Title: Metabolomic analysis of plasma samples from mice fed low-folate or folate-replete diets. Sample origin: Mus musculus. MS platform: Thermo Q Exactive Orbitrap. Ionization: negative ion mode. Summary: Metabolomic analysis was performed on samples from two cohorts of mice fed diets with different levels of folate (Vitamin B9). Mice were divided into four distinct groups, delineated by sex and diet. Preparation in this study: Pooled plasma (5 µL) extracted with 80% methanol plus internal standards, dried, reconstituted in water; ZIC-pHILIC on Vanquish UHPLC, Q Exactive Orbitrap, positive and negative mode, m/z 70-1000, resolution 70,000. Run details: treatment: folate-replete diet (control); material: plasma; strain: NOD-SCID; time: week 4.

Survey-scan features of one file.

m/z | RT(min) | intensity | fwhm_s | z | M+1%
205.072 | 9.78 | 4.8e4 | 70 | - | -
166.010 | 9.78 | 4.7e4 | 9 | - | -
253.029 | 9.78 | 4.3e4 | 8 | - | -
126.017 | 9.78 | 4.0e4 | 8 | - | -
238.040 | 9.78 | 3.7e4 | 8 | - | -
159.993 | 9.78 | 3.5e4 | 11 | - | -
293.176 | 9.80 | 3.5e5 | 78 | - | -
265.083 | 9.80 | 1.7e5 | 12 | - | -
288.106 | 9.80 | 1.6e5 | 11 | - | -
238.109 | 9.80 | 1.2e5 | 84 | - | -
233.925 | 9.80 | 1.1e5 | 17 | - | -
148.062 | 9.80 | 1.1e5 | 8 | - | -
292.085 | 9.80 | 9.5e4 | 9 | - | -
279.998 | 9.80 | 8.0e4 | 8 | - | -
219.993 | 9.80 | 7.2e4 | 12 | - | -
446.152 | 9.80 | 6.4e4 | 8 | - | -
308.043 | 9.80 | 5.8e4 | 8 | - | -
201.077 | 9.80 | 5.2e4 | 48 | - | -
236.031 | 9.80 | 5.0e4 | 7 | - | -
107.039 | 9.80 | 4.0e4 | 9 | - | -
105.032 | 9.80 | 3.5e4 | 5 | - | -
282.008 | 9.82 | 2.2e5 | 9 | - | -
77.029 | 9.82 | 9.7e4 | 9 | - | -
189.041 | 9.82 | 8.4e4 | 15 | - | -
182.013 | 9.82 | 8.1e4 | 11 | - | -
175.062 | 9.82 | 6.9e4 | 28 | - | -
236.106 | 9.82 | 5.2e4 | 67 | - | -
284.991 | 9.82 | 4.4e4 | 12 | - | -
215.093 | 9.82 | 3.7e4 | 58 | - | -
139.007 | 9.84 | 3.6e5 | 64 | - | -
301.114 | 9.84 | 2.1e5 | 8 | - | -
216.831 | 9.84 | 1.9e5 | 113 | - | -
191.057 | 9.84 | 1.1e5 | 24 | - | -
340.068 | 9.84 | 8.6e4 | 12 | - | -
144.016 | 9.84 | 6.9e4 | 12 | - | -
152.052 | 9.84 | 5.1e4 | 8 | - | -
302.056 | 9.84 | 4.7e4 | 9 | - | -
299.057 | 9.84 | 4.2e4 | 8 | - | -
310.130 | 9.84 | 3.9e4 | 38 | - | -
321.086 | 9.86 | 1.2e5 | 12 | - | -
382.101 | 9.86 | 1.0e5 | 11 | 1 | 36
329.125 | 9.86 | 9.4e4 | 40 | - | -
260.078 | 9.86 | 5.9e4 | 11 | - | -
279.085 | 9.86 | 5.7e4 | 6 | - | -
323.095 | 9.86 | 5.1e4 | 9 | - | -
305.121 | 9.86 | 4.2e4 | 7 | - | -
272.884 | 9.86 | 4.1e4 | 50 | - | -
342.140 | 9.86 | 3.8e4 | 7 | - | -
162.077 | 9.86 | 3.6e4 | 9 | - | -
320.012 | 9.86 | 3.5e4 | 12 | - | -
168.028 | 9.88 | 1.5e5 | 11 | - | -
299.104 | 9.88 | 1.0e5 | 12 | - | -
326.026 | 9.88 | 9.1e4 | 11 | - | -
404.003 | 9.88 | 8.4e4 | 12 | - | -
147.043 | 9.90 | 4.3e5 | 11 | 1 | 9
102.056 | 9.90 | 1.7e5 | 13 | - | -
327.109 | 9.90 | 9.1e4 | 8 | - | -
365.105 | 9.90 | 8.5e4 | 9 | - | -
129.033 | 9.90 | 7.3e4 | 9 | - | -
397.989 | 9.90 | 7.2e4 | 7 | - | -
349.055 | 9.90 | 5.2e4 | 12 | - | -
301.101 | 9.90 | 4.7e4 | 6 | - | -
182.059 | 9.90 | 3.6e4 | 19 | - | -
100.041 | 9.90 | 3.5e4 | 51 | - | -
349.138 | 9.92 | 3.1e5 | 11 | - | -
107.067 | 9.92 | 2.1e5 | 11 | - | -
343.124 | 9.92 | 1.9e5 | 9 | - | -
426.032 | 9.92 | 1.3e5 | 13 | - | -
132.080 | 9.92 | 1.2e5 | 12 | - | -
356.040 | 9.92 | 8.4e4 | 8 | - | -
321.095 | 9.92 | 8.1e4 | 8 | - | -
327.156 | 9.92 | 6.6e4 | 7 | - | -
133.046 | 9.92 | 6.2e4 | 11 | - | -
582.256 | 9.92 | 6.0e4 | 7 | - | -
562.184 | 9.92 | 4.9e4 | 6 | - | -
343.112 | 9.92 | 4.6e4 | 8 | - | -
363.133 | 9.92 | 4.4e4 | 14 | - | -
350.051 | 9.92 | 3.8e4 | 11 | - | -
931.653 | 9.92 | 3.5e4 | 8 | - | -
321.142 | 9.92 | 3.4e4 | 6 | - | -
371.120 | 9.94 | 1.7e5 | 9 | - | -
385.177 | 9.94 | 1.6e5 | 14 | 1 | 20
568.246 | 9.94 | 1.4e5 | 7 | - | -
157.062 | 9.94 | 1.4e5 | 12 | - | -
175.086 | 9.94 | 1.2e5 | 11 | - | -
152.067 | 9.94 | 9.0e4 | 8 | - | -
212.045 | 9.94 | 8.4e4 | 14 | - | -
214.069 | 9.94 | 7.9e4 | 14 | - | -
354.153 | 9.94 | 7.1e4 | 14 | - | -
408.021 | 9.94 | 6.7e4 | 13 | - | -
146.053 | 9.94 | 4.6e4 | 7 | - | -
197.042 | 9.94 | 4.5e4 | 13 | - | -
568.198 | 9.94 | 3.4e4 | 8 | - | -
348.054 | 9.96 | 4.7e5 | 13 | - | -
236.063 | 9.96 | 1.9e5 | 14 | - | -
393.149 | 9.96 | 1.4e5 | 9 | - | -
546.249 | 9.96 | 8.6e4 | 8 | - | -
387.141 | 9.96 | 8.2e4 | 9 | - | -
254.061 | 9.96 | 7.4e4 | 12 | - | -
269.076 | 9.96 | 5.3e4 | 12 | - | -
178.060 | 9.96 | 5.0e4 | 12 | - | -
214.035 | 9.96 | 4.5e4 | 12 | - | -
218.829 | 9.96 | 3.5e4 | 60 | - | -
130.051 | 9.98 | 3.6e5 | 11 | 1 | 8
177.041 | 9.98 | 2.1e5 | 16 | - | -
516.205 | 9.98 | 7.2e4 | 13 | - | -
156.031 | 9.98 | 6.0e4 | 19 | - | -
211.098 | 9.98 | 4.3e4 | 110 | - | -
283.105 | 10.00 | 3.4e5 | 11 | - | -
306.077 | 10.00 | 3.0e5 | 37 | 1 | 14
185.057 | 10.00 | 9.5e4 | 12 | - | -
155.035 | 10.00 | 5.2e4 | 13 | - | -
230.046 | 10.00 | 4.8e4 | 14 | - | -
305.087 | 10.00 | 4.4e4 | 8 | - | -
218.067 | 10.00 | 4.2e4 | 14 | - | -
203.068 | 10.00 | 3.9e4 | 11 | - | -
300.050 | 10.02 | 1.1e5 | 9 | - | -
309.081 | 10.02 | 8.3e4 | 38 | - | -
379.122 | 10.02 | 6.9e4 | 6 | - | -
302.035 | 10.02 | 5.0e4 | 14 | - | -
242.997 | 10.02 | 4.5e4 | 12 | - | -
252.019 | 10.02 | 4.3e4 | 12 | - | -
328.059 | 10.02 | 4.2e4 | 15 | - | -
252.037 | 10.02 | 3.5e4 | 8 | - | -
194.906 | 10.04 | 1.1e5 | 79 | - | -
357.140 | 10.04 | 9.1e4 | 7 | - | -
356.101 | 10.04 | 6.1e4 | 8 | - | -
334.107 | 10.04 | 3.8e4 | 8 | - | -
142.051 | 10.06 | 2.1e5 | 9 | - | -
182.044 | 10.06 | 2.0e5 | 9 | - | -
334.119 | 10.06 | 1.6e5 | 8 | - | -
115.004 | 10.06 | 7.7e4 | 18 | - | -
245.013 | 10.08 | 1.4e5 | 13 | - | -
217.072 | 10.08 | 4.6e4 | 102 | - | -
92.048 | 10.10 | 4.1e5 | 11 | - | -
119.017 | 10.10 | 2.2e5 | 11 | - | -
297.071 | 10.10 | 1.9e5 | 8 | - | -
139.045 | 10.10 | 9.4e4 | 12 | - | -
292.061 | 10.10 | 7.3e4 | 7 | - | -
311.007 | 10.10 | 6.9e4 | 11 | - | -
320.092 | 10.10 | 6.6e4 | 6 | - | -
624.148 | 10.10 | 5.3e4 | 20 | - | -
177.021 | 10.10 | 5.2e4 | 12 | - | -
479.158 | 10.10 | 4.7e4 | 11 | - | -
222.036 | 10.10 | 3.6e4 | 9 | - | -
159.023 | 10.12 | 4.3e5 | 11 | - | -
136.038 | 10.12 | 3.4e5 | 12 | - | -
133.028 | 10.12 | 1.1e5 | 11 | - | -
136.044 | 10.12 | 9.5e4 | 12 | - | -
119.030 | 10.12 | 9.2e4 | 12 | - | -
154.012 | 10.12 | 7.7e4 | 11 | - | -
174.997 | 10.12 | 5.0e4 | 8 | - | -
895.595 | 10.12 | 4.0e4 | 61 | - | -
348.130 | 10.12 | 4.0e4 | 9 | - | -
192.999 | 10.12 | 3.9e4 | 6 | - | -
280.237 | 10.12 | 3.7e4 | 84 | - | -
264.987 | 10.12 | 3.6e4 | 8 | - | -
388.984 | 10.14 | 1.9e5 | 9 | - | -
199.016 | 10.14 | 1.2e5 | 9 | - | -
137.036 | 10.14 | 7.8e4 | 12 | - | -
331.037 | 10.14 | 5.5e4 | 7 | - | -
383.974 | 10.14 | 4.5e4 | 8 | - | -
248.984 | 10.16 | 1.0e5 | 8 | - | -
326.962 | 10.16 | 9.7e4 | 11 | - | -
212.963 | 10.16 | 7.0e4 | 9 | - | -
240.001 | 10.16 | 5.1e4 | 13 | - | -
192.989 | 10.17 | 9.3e4 | 9 | - | -
254.035 | 10.17 | 8.6e4 | 11 | - | -
241.095 | 10.17 | 7.8e4 | 13 | - | -
335.063 | 10.17 | 4.0e4 | 15 | - | -
172.831 | 10.19 | 6.5e4 | 14 | - | -
220.808 | 10.19 | 4.9e4 | 27 | - | -
268.086 | 10.21 | 1.0e5 | 11 | - | -
168.837 | 10.21 | 7.3e4 | 18 | - | -
74.025 | 10.21 | 5.0e4 | 46 | - | -
216.811 | 10.21 | 4.2e4 | 30 | - | -
268.902 | 10.21 | 4.1e4 | 29 | - | -
277.057 | 10.23 | 8.7e4 | 17 | - | -
316.982 | 10.23 | 4.1e4 | 10 | - | -
343.996 | 10.23 | 3.3e4 | 12 | - | -
164.057 | 10.25 | 2.6e5 | 15 | - | -
286.912 | 10.25 | 2.0e5 | 27 | - | -
73.030 | 10.25 | 1.5e5 | 19 | - | -
467.142 | 10.25 | 5.7e4 | 23 | - | -
287.912 | 10.25 | 3.8e4 | 31 | - | -
288.909 | 10.27 | 8.7e4 | 29 | - | -
370.870 | 10.27 | 6.7e4 | 26 | - | -
411.091 | 10.27 | 5.8e4 | 26 | - | -
363.984 | 10.27 | 5.6e4 | 20 | - | -
218.812 | 10.27 | 4.7e4 | 26 | - | -
294.889 | 10.27 | 4.5e4 | 27 | - | -
312.061 | 10.27 | 4.2e4 | 9 | - | -
296.087 | 10.29 | 4.3e5 | 12 | 1 | 11
318.069 | 10.29 | 1.3e5 | 9 | - | -
313.932 | 10.29 | 5.8e4 | 27 | - | -
94.983 | 10.29 | 4.6e4 | 17 | - | -
340.051 | 10.29 | 3.8e4 | 13 | - | -
190.018 | 10.31 | 1.3e5 | 25 | - | -
112.041 | 10.33 | 2.1e5 | 17 | - | -
122.025 | 10.33 | 1.3e5 | 10 | - | -
256.094 | 10.33 | 1.1e5 | 12 | - | -
232.011 | 10.33 | 6.8e4 | 7 | - | -
364.890 | 10.33 | 3.6e4 | 26 | - | -
334.043 | 10.33 | 3.5e4 | 11 | - | -
203.068 | 10.35 | 2.7e5 | 11 | - | -
185.057 | 10.35 | 2.4e5 | 10 | - | -
166.015 | 10.35 | 2.2e5 | 10 | - | -
207.830 | 10.35 | 1.7e5 | 109 | - | -
357.105 | 10.35 | 1.3e5 | 12 | 1 | 14
234.922 | 10.35 | 1.1e5 | 29 | - | -
210.029 | 10.35 | 9.8e4 | 10 | - | -
294.180 | 10.35 | 6.2e4 | 73 | - | -
174.962 | 10.35 | 6.0e4 | 26 | - | -
141.067 | 10.35 | 4.5e4 | 10 | - | -
115.044 | 10.35 | 4.3e4 | 21 | - | -
235.954 | 10.35 | 3.9e4 | 26 | - | -
301.879 | 10.35 | 3.8e4 | 8 | - | -
174.955 | 10.37 | 2.6e5 | 29 | - | -
193.036 | 10.37 | 2.4e5 | 11 | 1 | 8
175.025 | 10.37 | 2.1e5 | 11 | - | -
225.050 | 10.37 | 8.6e4 | 11 | - | -
114.902 | 10.37 | 6.1e4 | 89 | - | -
311.902 | 10.37 | 4.1e4 | 30 | - | -
328.982 | 10.39 | 8.0e4 | 10 | - | -
259.921 | 10.39 | 4.7e4 | 47 | - | -
251.004 | 10.41 | 1.3e5 | 11 | - | -
94.982 | 10.41 | 9.8e4 | 36 | - | -
222.008 | 10.41 | 9.2e4 | 11 | - | -
243.099 | 10.41 | 5.5e4 | 15 | - | -
296.039 | 10.41 | 3.8e4 | 14 | - | -
172.952 | 10.41 | 3.5e4 | 17 | - | -
162.960 | 10.43 | 1.1e5 | 34 | - | -
325.114 | 10.43 | 6.9e4 | 12 | - | -
250.008 | 10.43 | 4.1e4 | 11 | - | -
173.958 | 10.45 | 4.2e5 | 29 | - | -
292.892 | 10.45 | 3.0e5 | 26 | - | -
310.903 | 10.45 | 2.1e5 | 26 | - | -
336.899 | 10.45 | 2.0e5 | 39 | 1 | 24
180.959 | 10.45 | 9.4e4 | 34 | - | -
134.961 | 10.45 | 7.5e4 | 39 | - | -
74.994 | 10.45 | 7.3e4 | 76 | - | -
293.892 | 10.45 | 6.7e4 | 24 | - | -
140.978 | 10.45 | 5.8e4 | 31 | - | -
155.947 | 10.47 | 2.1e5 | 27 | - | -
233.925 | 10.47 | 1.8e5 | 27 | - | -
194.940 | 10.47 | 1.3e5 | 29 | - | -
134.973 | 10.47 | 9.1e4 | 32 | - | -
260.024 | 10.47 | 9.1e4 | 11 | - | -
406.903 | 10.47 | 5.4e4 | 46 | - | -
335.903 | 10.47 | 5.2e4 | 43 | - | -
258.039 | 10.47 | 4.9e4 | 11 | - | -
234.933 | 10.47 | 3.9e4 | 21 | - | -
206.950 | 10.47 | 3.4e4 | 33 | - | -
258.921 | 10.49 | 2.7e5 | 44 | - | -
156.944 | 10.49 | 1.5e5 | 32 | - | -
298.914 | 10.49 | 1.0e5 | 36 | - | -
122.968 | 10.49 | 8.8e4 | 43 | - | -
204.914 | 10.49 | 7.6e4 | 33 | - | -
358.881 | 10.49 | 7.1e4 | 36 | - | -
280.904 | 10.49 | 6.3e4 | 36 | - | -
220.937 | 10.49 | 5.4e4 | 47 | - | -
328.926 | 10.49 | 4.0e4 | 42 | - | -
136.937 | 10.49 | 3.6e4 | 27 | - | -
205.833 | 10.51 | 4.6e5 | 109 | - | -
198.955 | 10.51 | 1.7e5 | 77 | - | -
294.766 | 10.51 | 1.1e5 | 82 | - | -
188.940 | 10.51 | 8.4e4 | 33 | - | -
140.966 | 10.51 | 7.7e4 | 34 | - | -
228.932 | 10.51 | 7.2e4 | 32 | - | -
257.925 | 10.51 | 6.9e4 | 46 | - | -
320.896 | 10.51 | 5.1e4 | 36 | - | -
156.955 | 10.51 | 4.9e4 | 21 | - | -
222.916 | 10.51 | 4.6e4 | 24 | - | -
442.963 | 10.53 | 1.4e5 | 20 | 1 | 25
276.932 | 10.53 | 8.6e4 | 45 | - | -
206.047 | 10.53 | 7.3e4 | 44 | - | -
389.986 | 10.53 | 6.7e4 | 14 | - | -
364.986 | 10.53 | 4.8e4 | 18 | - | -
312.110 | 10.53 | 4.7e4 | 10 | - | -
188.987 | 10.53 | 4.4e4 | 17 | - | -
460.974 | 10.53 | 4.4e4 | 15 | - | -
246.930 | 10.53 | 4.3e4 | 26 | - | -
390.982 | 10.55 | 3.0e5 | 14 | 1 | 12
209.031 | 10.55 | 3.0e5 | 25 | 1 | 7
253.050 | 10.55 | 1.9e5 | 10 | - | -
231.051 | 10.55 | 9.0e4 | 11 | - | -
468.959 | 10.55 | 7.2e4 | 13 | - | -
284.974 | 10.55 | 7.1e4 | 12 | - | -
197.958 | 10.55 | 5.4e4 | 52 | - | -
520.940 | 10.55 | 5.1e4 | 17 | - | -
408.993 | 10.55 | 4.4e4 | 15 | - | -
275.032 | 10.55 | 4.2e4 | 11 | - | -
396.866 | 10.55 | 3.8e4 | 49 | - | -
111.009 | 10.57 | 2.3e5 | 18 | - | -
99.009 | 10.57 | 1.7e5 | 25 | - | -
313.005 | 10.57 | 4.0e4 | 18 | - | -
307.152 | 10.59 | 1.4e5 | 12 | - | -
300.992 | 10.59 | 5.7e4 | 13 | - | -
152.971 | 10.59 | 3.6e4 | 39 | - | -
77.970 | 10.59 | 3.4e4 | 102 | - | -
233.078 | 10.61 | 4.4e5 | 12 | 1 | 10
260.125 | 10.61 | 1.7e5 | 12 | - | -
255.060 | 10.61 | 7.5e4 | 11 | - | -
83.014 | 10.61 | 6.8e4 | 20 | - | -
282.108 | 10.61 | 5.2e4 | 11 | - | -
152.981 | 10.61 | 4.5e4 | 15 | - | -
260.999 | 10.63 | 3.7e5 | 13 | 1 | 7
120.013 | 10.63 | 1.4e5 | 17 | - | -
265.006 | 10.63 | 1.1e5 | 13 | - | -
296.764 | 10.63 | 7.6e4 | 86 | - | -
145.008 | 10.63 | 6.3e4 | 10 | - | -
269.013 | 10.63 | 6.1e4 | 12 | - | -
245.020 | 10.63 | 4.3e4 | 15 | - | -
243.024 | 10.65 | 4.3e5 | 17 | - | -
247.031 | 10.65 | 2.5e5 | 15 | - | -
140.012 | 10.65 | 1.7e5 | 12 | - | -
241.013 | 10.65 | 1.4e5 | 17 | - | -
151.985 | 10.65 | 4.4e4 | 17 | - | -
266.999 | 10.65 | 3.7e4 | 11 | - | -
343.980 | 10.67 | 8.0e4 | 11 | - | -
244.911 | 10.67 | 5.6e4 | 9 | - | -
313.018 | 10.67 | 5.2e4 | 7 | - | -
124.020 | 10.67 | 4.7e4 | 14 | - | -
224.987 | 10.67 | 3.6e4 | 8 | - | -
272.961 | 10.67 | 3.6e4 | 6 | - | -
344.977 | 10.69 | 3.9e5 | 9 | 1 | 13
102.028 | 10.69 | 2.5e5 | 9 | 1 | 15
166.997 | 10.69 | 2.5e5 | 8 | - | -
396.958 | 10.69 | 2.0e5 | 12 | 1 | 20
105.038 | 10.69 | 1.1e5 | 11 | - | -
206.989 | 10.69 | 9.2e4 | 10 | - | -
292.768 | 10.69 | 7.4e4 | 75 | - | -
326.966 | 10.69 | 5.8e4 | 12 | - | -
101.027 | 10.69 | 5.1e4 | 7 | - | -
101.028 | 10.69 | 4.8e4 | 7 | - | -
184.995 | 10.69 | 4.4e4 | 9 | - | -
318.980 | 10.69 | 3.7e4 | 11 | - | -
150.031 | 10.71 | 2.6e5 | 11 | - | -
474.935 | 10.71 | 5.1e4 | 12 | - | -
182.970 | 10.71 | 4.1e4 | 7 | - | -
100.041 | 10.71 | 3.6e4 | 29 | - | -
219.172 | 10.71 | 3.3e4 | 49 | - | -
296.123 | 10.73 | 1.2e5 | 7 | - | -
242.913 | 10.73 | 7.6e4 | 8 | - | -
101.021 | 10.73 | 4.2e4 | 9 | - | -
78.959 | 10.75 | 2.6e5 | 5 | - | -
422.954 | 10.75 | 1.2e5 | 12 | 1 | 22
358.976 | 10.75 | 3.4e4 | 6 | - | -
260.089 | 10.77 | 2.2e5 | 9 | - | -
372.972 | 10.77 | 1.6e5 | 6 | - | -
239.035 | 10.77 | 1.5e5 | 7 | - | -
201.052 | 10.77 | 1.2e5 | 8 | - | -
240.020 | 10.77 | 7.9e4 | 20 | - | -
450.949 | 10.77 | 7.6e4 | 5 | - | -
264.973 | 10.77 | 5.9e4 | 7 | - | -
323.063 | 10.77 | 5.9e4 | 9 | - | -
219.063 | 10.77 | 5.1e4 | 9 | - | -
294.994 | 10.77 | 5.0e4 | 23 | - | -
224.916 | 10.77 | 4.9e4 | 6 | - | -
404.944 | 10.77 | 3.7e4 | 11 | - | -
214.940 | 10.77 | 3.7e4 | 6 | - | -
256.896 | 10.77 | 3.6e4 | 7 | - | -
80.965 | 10.79 | 2.4e5 | 12 | - | -
330.902 | 10.79 | 2.4e5 | 6 | 1 | 16
284.948 | 10.79 | 2.1e5 | 6 | - | -
372.859 | 10.79 | 1.2e5 | 6 | - | -
335.063 | 10.79 | 1.0e5 | 7 | - | -
313.891 | 10.79 | 9.2e4 | 7 | - | -
408.880 | 10.79 | 8.5e4 | 5 | - | -
253.924 | 10.79 | 7.7e4 | 8 | - | -
229.012 | 10.79 | 6.5e4 | 12 | - | -
210.008 | 10.79 | 6.4e4 | 6 | - | -
348.913 | 10.79 | 5.8e4 | 5 | - | -
167.998 | 10.79 | 4.9e4 | 8 | - | -
166.018 | 10.79 | 4.2e4 | 7 | - | -
260.893 | 10.79 | 4.0e4 | 9 | - | -
298.878 | 10.79 | 3.7e4 | 9 | - | -
325.078 | 10.79 | 3.4e4 | 9 | - | -
416.865 | 10.79 | 3.4e4 | 6 | - | -
259.013 | 10.81 | 3.1e5 | 11 | 1 | 7
390.869 | 10.81 | 1.7e5 | 6 | - | -
261.029 | 10.81 | 1.2e5 | 9 | - | -
235.914 | 10.81 | 1.2e5 | 5 | - | -
336.994 | 10.81 | 4.8e4 | 14 | - | -
372.119 | 10.81 | 4.5e4 | 7 | - | -
314.959 | 10.81 | 4.2e4 | 8 | - | -
355.089 | 10.81 | 3.4e4 | 15 | - | -
374.848 | 10.83 | 2.6e5 | 11 | - | -
330.953 | 10.83 | 1.4e5 | 8 | - | -
315.880 | 10.83 | 1.2e5 | 11 | - | -
156.937 | 10.83 | 7.3e4 | 33 | - | -
434.814 | 10.83 | 7.2e4 | 8 | - | -
332.891 | 10.83 | 6.7e4 | 11 | - | -
307.008 | 10.83 | 5.4e4 | 11 | - | -
224.024 | 10.83 | 4.8e4 | 13 | - | -
298.024 | 10.83 | 3.9e4 | 19 | - | -
198.906 | 10.83 | 3.6e4 | 43 | - | -
374.960 | 10.83 | 3.6e4 | 8 | - | -
193.036 | 10.85 | 3.7e5 | 21 | 1 | 8
296.870 | 10.85 | 3.7e5 | 25 | - | -
